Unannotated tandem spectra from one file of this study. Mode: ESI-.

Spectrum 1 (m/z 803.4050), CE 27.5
61.9884 / 13 | 183.0122 / 262
184.0196 / 17 | 197.0282 / 27
198.0359 / 12 | 297.1531 / 999
298.1562 / 54

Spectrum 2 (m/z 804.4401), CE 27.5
61.9884 / 999

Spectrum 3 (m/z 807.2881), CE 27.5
59.0138 / 52 | 69.0347 / 45
97.0296 / 33 | 135.0816 / 30
229.1600 / 54 | 245.1910 / 72
289.1808 / 63 | 333.1708 / 204
377.1608 / 999 | 378.1644 / 69

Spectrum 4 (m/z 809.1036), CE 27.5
79.9574 / 238 | 163.0039 / 55
198.0320 / 17 | 224.0489 / 23
267.0298 / 19 | 268.0378 / 995
269.0410 / 50 | 283.0613 / 410
363.0182 / 999 | 364.0209 / 51

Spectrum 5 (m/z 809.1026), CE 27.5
79.9574 / 260 | 80.9652 / 18
163.0038 / 70 | 224.0479 / 24
268.0378 / 999 | 269.0410 / 53
283.0614 / 415 | 284.0650 / 18
363.0184 / 998 | 364.0224 / 64

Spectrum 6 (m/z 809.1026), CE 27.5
79.9574 / 260 | 80.9652 / 18
163.0038 / 70 | 224.0479 / 24
268.0378 / 999 | 269.0410 / 53
283.0614 / 415 | 284.0650 / 18
363.0184 / 998 | 364.0224 / 64

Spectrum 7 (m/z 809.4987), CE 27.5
66.9187 / 752 | 66.9226 / 756
77.9545 / 729 | 245.7962 / 821
399.9200 / 999 | 445.8989 / 803
492.0391 / 824 | 607.6652 / 880

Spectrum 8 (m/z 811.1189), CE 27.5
79.9574 / 213 | 163.0038 / 78
268.0375 / 916 | 283.0615 / 450
299.0498 / 66 | 363.0182 / 999
589.7735 / 49

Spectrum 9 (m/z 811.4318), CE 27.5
79.9573 / 20 | 96.9602 / 695
183.0127 / 10 | 265.1481 / 999
266.1514 / 26 | 297.1533 / 50

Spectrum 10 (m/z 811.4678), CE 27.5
69.0873 / 13 | 96.9603 / 18
183.0122 / 329 | 184.0193 / 15
265.1485 / 20 | 297.1531 / 999
298.1562 / 47

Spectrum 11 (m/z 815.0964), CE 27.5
117.0346 / 36 | 226.0279 / 81
269.0458 / 72 | 297.0407 / 740
298.0453 / 53 | 312.0645 / 148
327.0876 / 906 | 328.0907 / 62
407.0443 / 999 | 408.0477 / 74

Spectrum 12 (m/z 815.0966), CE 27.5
117.0350 / 48 | 226.0270 / 67
269.0461 / 84 | 297.0405 / 858
298.0435 / 51 | 312.0638 / 182
327.0874 / 938 | 328.0903 / 65
407.0443 / 999 | 408.0475 / 67

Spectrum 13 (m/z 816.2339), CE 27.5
271.0253 / 28 | 299.0199 / 496
300.0228 / 22 | 313.0352 / 23
314.0435 / 256 | 315.0469 / 16
329.0668 / 999 | 330.0701 / 44
409.0238 / 897 | 410.0272 / 47

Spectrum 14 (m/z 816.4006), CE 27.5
79.9572 / 18 | 96.9602 / 692
265.1479 / 999 | 266.1511 / 28

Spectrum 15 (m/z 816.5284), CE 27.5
66.9752 / 586 | 105.0708 / 521
145.0635 / 539 | 277.2167 / 999
332.1857 / 620 | 636.6347 / 609
776.0849 / 619

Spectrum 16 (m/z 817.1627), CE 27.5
95.0141 / 25 | 111.0089 / 142
119.0503 / 82 | 139.0039 / 167
151.0038 / 47 | 166.9987 / 48
268.0377 / 145 | 283.0615 / 101
285.0406 / 999 | 286.0445 / 53

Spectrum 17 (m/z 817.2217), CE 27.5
117.0348 / 579 | 149.0246 / 312
161.0245 / 179 | 163.0403 / 408
191.0352 / 999 | 221.0457 / 205
233.0459 / 256 | 311.0776 / 175
353.0662 / 462 | 473.1095 / 398

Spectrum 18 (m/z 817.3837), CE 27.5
59.0138 / 999 | 71.0140 / 24
101.0244 / 20 | 141.0172 / 480
277.2178 / 50 | 359.2213 / 45
397.1354 / 107 | 415.1462 / 22
419.1180 / 27 | 437.1279 / 31

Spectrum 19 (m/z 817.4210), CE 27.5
183.0121 / 16 | 197.0278 / 201
198.0353 / 46 | 211.0430 / 11
230.0251 / 14 | 311.1688 / 999
312.1719 / 60

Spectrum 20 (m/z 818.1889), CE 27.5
117.0344 / 41 | 226.0271 / 70
269.0452 / 83 | 297.0405 / 825
298.0440 / 69 | 312.0640 / 162
327.0874 / 935 | 328.0906 / 76
407.0442 / 999 | 408.0478 / 72

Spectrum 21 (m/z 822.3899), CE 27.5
61.9884 / 18 | 79.9575 / 22
80.9656 / 10 | 96.9602 / 688
265.1480 / 999 | 266.1511 / 27
388.7234 / 10 | 412.4315 / 10

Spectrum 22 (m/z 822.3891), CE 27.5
61.9882 / 46 | 96.9602 / 795
124.0580 / 28 | 172.1772 / 29
210.2211 / 29 | 264.0943 / 27
265.1480 / 999 | 266.1510 / 67

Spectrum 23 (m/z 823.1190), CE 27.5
79.9575 / 255 | 253.7616 / 74
268.0382 / 883 | 269.0392 / 83
283.0615 / 355 | 363.0181 / 999
389.2552 / 84 | 484.1432 / 81
795.1290 / 89 | 818.3888 / 87

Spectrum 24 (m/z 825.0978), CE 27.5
70.0325 / 46 | 110.0013 / 133
137.9960 / 62 | 165.9910 / 147
284.0329 / 559 | 299.0203 / 82
299.0561 / 999 | 300.0591 / 39
379.0138 / 850 | 380.0156 / 44

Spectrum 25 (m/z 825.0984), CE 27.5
79.9574 / 142 | 110.0011 / 77
137.9960 / 37 | 165.9908 / 102
284.0328 / 679 | 285.0364 / 54
299.0561 / 675 | 300.0605 / 66
379.0131 / 999 | 380.0152 / 66

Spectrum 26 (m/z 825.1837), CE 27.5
65.0033 / 229 | 136.9879 / 164
164.9830 / 394 | 225.0554 / 116
243.0661 / 266 | 269.0456 / 999
271.0614 / 817 | 325.0351 / 191
509.1245 / 129 | 553.1133 / 121

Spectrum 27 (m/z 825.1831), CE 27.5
65.0033 / 203 | 136.9883 / 182
164.9831 / 402 | 243.0665 / 251
269.0457 / 999 | 271.0613 / 740
299.0563 / 181 | 325.0359 / 153
509.1250 / 133 | 553.1139 / 150

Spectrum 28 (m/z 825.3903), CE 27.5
261.0592 / 43 | 289.0907 / 181
290.0980 / 59 | 319.1376 / 999
320.1412 / 55 | 322.0862 / 15

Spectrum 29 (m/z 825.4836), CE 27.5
183.0122 / 19 | 197.0280 / 212
198.0358 / 54 | 230.0257 / 14
311.1689 / 999 | 312.1722 / 35

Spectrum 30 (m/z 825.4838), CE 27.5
69.0816 / 18 | 183.0122 / 55
197.0279 / 170 | 198.0358 / 47
230.0252 / 14 | 311.1690 / 999
312.1725 / 33

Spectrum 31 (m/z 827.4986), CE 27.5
84.9513 / 16 | 85.0044 / 77
170.0049 / 11 | 183.0122 / 225
197.0285 / 15 | 311.1690 / 999
312.1721 / 42

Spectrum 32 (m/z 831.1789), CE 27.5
163.0038 / 88 | 211.0406 / 56
267.0307 / 104 | 268.0378 / 999
269.0429 / 52 | 281.0466 / 71
283.0613 / 879 | 284.0329 / 211
299.0563 / 211 | 325.0720 / 233

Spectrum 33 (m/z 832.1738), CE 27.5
99.0090 / 76 | 243.0661 / 93
269.0457 / 65 | 271.0615 / 150
281.0819 / 77 | 285.0405 / 133
307.0616 / 76 | 370.0933 / 999
371.0966 / 71 | 461.0734 / 48

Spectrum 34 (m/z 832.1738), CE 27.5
99.0090 / 76 | 243.0661 / 93
269.0457 / 65 | 271.0615 / 150
281.0819 / 77 | 285.0405 / 133
307.0616 / 76 | 370.0933 / 999
371.0966 / 71 | 461.0734 / 48

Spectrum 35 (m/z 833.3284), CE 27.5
111.0089 / 70 | 123.0089 / 14
135.0450 / 21 | 139.0039 / 69
166.9989 / 44 | 177.0193 / 14
301.0355 / 999 | 302.0384 / 55
380.9923 / 550 | 381.9963 / 31

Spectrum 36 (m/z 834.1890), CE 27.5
98.0248 / 45 | 99.0090 / 63
177.0193 / 62 | 243.0662 / 87
271.0619 / 123 | 281.0822 / 65
287.0551 / 77 | 307.0614 / 66
370.0935 / 999 | 371.0971 / 65

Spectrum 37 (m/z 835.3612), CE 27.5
59.0138 / 28 | 71.0139 / 11
101.0244 / 10 | 148.0532 / 954
149.0566 / 33 | 163.0766 / 999
164.0798 / 34 | 423.2250 / 21

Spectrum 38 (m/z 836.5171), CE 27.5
61.9883 / 999 | 231.1844 / 25
401.8570 / 28 | 655.7640 / 29
704.7990 / 30 | 741.9399 / 36

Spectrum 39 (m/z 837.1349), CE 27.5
117.0353 / 43 | 226.0271 / 69
254.0221 / 35 | 269.0457 / 81
297.0404 / 903 | 312.0643 / 222
327.0873 / 999 | 328.0916 / 38
407.0444 / 954 | 408.0472 / 46

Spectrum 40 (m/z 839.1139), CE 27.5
79.9574 / 243 | 163.0038 / 61
268.0379 / 923 | 269.0440 / 73
283.0613 / 380 | 297.0406 / 424
312.0645 / 72 | 327.0875 / 451
363.0181 / 999 | 407.0443 / 495

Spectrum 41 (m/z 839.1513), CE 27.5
117.0346 / 43 | 226.0271 / 84
254.0224 / 44 | 269.0459 / 102
297.0406 / 866 | 298.0438 / 48
312.0645 / 156 | 327.0876 / 969
407.0444 / 999 | 408.0484 / 47

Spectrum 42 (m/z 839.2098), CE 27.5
65.9985 / 350 | 175.9989 / 256
242.0825 / 493 | 261.9991 / 247
270.0773 / 862 | 280.0619 / 535
366.0621 / 502 | 438.0979 / 410
536.0992 / 999 | 554.1114 / 296

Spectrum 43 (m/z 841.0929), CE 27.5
79.9574 / 67 | 110.0011 / 104
119.0502 / 29 | 137.9960 / 57
165.9908 / 127 | 284.0329 / 598
299.0562 / 924 | 300.0602 / 35
379.0130 / 999 | 380.0164 / 28

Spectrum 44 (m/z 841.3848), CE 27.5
261.0592 / 122 | 275.0748 / 21
289.0909 / 128 | 290.0980 / 59
319.1375 / 999 | 320.1409 / 42
322.0882 / 10

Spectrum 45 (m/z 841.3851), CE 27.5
261.0590 / 111 | 275.0758 / 23
289.0905 / 116 | 290.0980 / 53
319.1375 / 999 | 320.1412 / 43

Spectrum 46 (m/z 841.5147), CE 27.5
183.0121 / 25 | 197.0279 / 215
198.0357 / 42 | 230.0258 / 16
325.1844 / 999 | 326.1875 / 55

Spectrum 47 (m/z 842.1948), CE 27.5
65.0033 / 74 | 84.0457 / 44
166.0513 / 111 | 190.0517 / 83
234.0408 / 76 | 294.1115 / 40
338.1038 / 551 | 382.0940 / 999
382.1409 / 71 | 383.0958 / 75

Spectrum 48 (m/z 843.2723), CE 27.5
87.0454 / 29 | 97.0297 / 25
187.1131 / 45 | 205.1237 / 68
285.0407 / 289 | 319.1912 / 82
337.2021 / 219 | 381.1922 / 999
382.1957 / 62 | 461.0730 / 234

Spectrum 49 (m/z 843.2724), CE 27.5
59.0138 / 21 | 69.0347 / 37
121.0661 / 88 | 263.2016 / 19
285.0406 / 147 | 289.1814 / 70
337.2024 / 325 | 381.1922 / 999
382.1981 / 38 | 461.0732 / 83

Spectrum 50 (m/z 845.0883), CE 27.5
111.0089 / 72 | 123.0089 / 25
135.0454 / 23 | 139.0040 / 79
166.9983 / 51 | 177.0202 / 17
301.0357 / 999 | 302.0391 / 49
380.9924 / 460 | 381.9953 / 40

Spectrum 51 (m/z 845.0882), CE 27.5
111.0090 / 78 | 123.0090 / 18
135.0452 / 29 | 139.0038 / 83
166.9986 / 47 | 177.0195 / 16
301.0355 / 999 | 302.0390 / 56
380.9925 / 451 | 381.9935 / 21

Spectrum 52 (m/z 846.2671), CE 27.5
61.9883 / 999 | 93.0349 / 10
137.0246 / 24 | 783.2696 / 13

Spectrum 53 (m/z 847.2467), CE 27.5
150.0324 / 475 | 160.0167 / 182
165.0557 / 298 | 175.0402 / 231
255.0301 / 201 | 271.0614 / 433
283.0250 / 999 | 298.0485 / 982
313.0718 / 734 | 651.1721 / 644

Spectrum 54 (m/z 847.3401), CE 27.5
160.0167 / 120 | 175.0402 / 167
273.1871 / 52 | 285.1860 / 36
337.0940 / 48 | 347.1865 / 999
348.1906 / 55 | 509.2398 / 139
685.2872 / 188 | 847.3406 / 309

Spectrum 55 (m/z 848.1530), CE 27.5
71.0138 / 21 | 85.0295 / 29
113.0246 / 26 | 133.0297 / 44
138.0199 / 133 | 151.0039 / 36
285.0407 / 999 | 286.0443 / 38
461.0729 / 477 | 462.0757 / 27

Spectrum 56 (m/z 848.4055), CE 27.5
79.9575 / 10 | 119.0502 / 12
170.0051 / 10 | 183.0122 / 373
184.0185 / 12 | 297.1531 / 999
298.1565 / 51

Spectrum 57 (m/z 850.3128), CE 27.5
79.9571 / 21 | 199.1127 / 25
233.0278 / 156 | 234.0354 / 73
263.0749 / 999 | 264.0782 / 36
266.0262 / 17

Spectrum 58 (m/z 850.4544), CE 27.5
121.1026 / 11 | 171.1032 / 30
195.1389 / 54 | 223.1344 / 60
256.1314 / 12 | 275.2017 / 117
293.2125 / 999 | 294.2155 / 36

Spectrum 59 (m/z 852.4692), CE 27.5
69.0891 / 39 | 171.1028 / 223
277.2175 / 276 | 278.2205 / 14
295.2280 / 999 | 296.2318 / 31

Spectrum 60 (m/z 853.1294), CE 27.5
117.0347 / 41 | 178.9984 / 27
226.0275 / 45 | 269.0463 / 75
297.0406 / 761 | 312.0641 / 189
327.0874 / 999 | 328.0905 / 37
407.0443 / 909 | 408.0467 / 35

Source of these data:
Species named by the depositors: Scutellaria barbata
MS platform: Q Exactive
Data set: Reference metabolome of Scutellaria barbata, several tissues, redundant spectra removed
